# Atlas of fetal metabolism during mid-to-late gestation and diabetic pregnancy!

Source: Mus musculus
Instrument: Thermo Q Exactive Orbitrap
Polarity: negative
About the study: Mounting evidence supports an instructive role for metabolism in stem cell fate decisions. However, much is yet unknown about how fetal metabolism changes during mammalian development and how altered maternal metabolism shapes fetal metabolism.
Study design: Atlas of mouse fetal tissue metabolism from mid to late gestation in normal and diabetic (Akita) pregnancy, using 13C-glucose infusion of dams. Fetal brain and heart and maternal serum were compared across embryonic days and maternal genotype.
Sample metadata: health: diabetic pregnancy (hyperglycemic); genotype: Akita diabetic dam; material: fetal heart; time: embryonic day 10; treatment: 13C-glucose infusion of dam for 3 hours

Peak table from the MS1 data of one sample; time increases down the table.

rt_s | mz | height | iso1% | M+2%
577 | 379.0190 | 3.4e4 | - | -
577 | 685.0071 | 3.4e4 | - | -
577 | 221.0302 | 2.9e4 | - | -
577 | 782.9841 | 2.9e4 | - | -
577 | 184.0010 | 2.7e4 | - | -
577 | 422.0262 | 2.7e4 | - | -
577 | 377.0866 | 2.4e4 | - | -
577 | 417.0208 | 2.3e4 | - | -
577 | 519.1896 | 2.2e4 | - | -
577 | 665.2149 | 2.0e4 | - | -
577 | 438.8534 | 1.8e4 | - | -
577 | 450.8283 | 1.6e4 | - | -
581 | 181.0137 | 3.2e5 | - | -
581 | 391.0269 | 1.3e5 | - | -
581 | 293.9694 | 1.2e5 | - | -
581 | 182.9357 | 1.2e5 | - | -
581 | 346.9480 | 1.1e5 | - | -
581 | 280.9819 | 9.2e4 | - | -
581 | 328.9374 | 8.4e4 | - | -
581 | 356.8618 | 6.3e4 | - | -
581 | 80.9640 | 5.9e4 | - | -
581 | 390.9549 | 5.2e4 | - | -
581 | 326.9736 | 5.0e4 | - | -
581 | 135.0117 | 4.9e4 | - | -
581 | 135.0703 | 4.0e4 | - | -
581 | 255.9130 | 3.7e4 | - | -
581 | 135.0343 | 3.6e4 | - | -
581 | 500.9720 | 3.5e4 | - | -
581 | 418.0928 | 3.5e4 | - | -
581 | 94.9908 | 3.5e4 | - | -
581 | 364.9585 | 3.3e4 | - | -
581 | 206.9820 | 3.0e4 | - | -
581 | 424.9513 | 2.9e4 | - | -
581 | 252.0187 | 2.9e4 | - | -
581 | 134.9872 | 2.9e4 | - | -
581 | 387.0925 | 2.6e4 | - | -
581 | 476.8206 | 2.1e4 | - | -
581 | 352.8526 | 1.9e4 | - | -
581 | 178.9028 | 1.9e4 | - | -
581 | 194.9768 | 1.8e4 | - | -
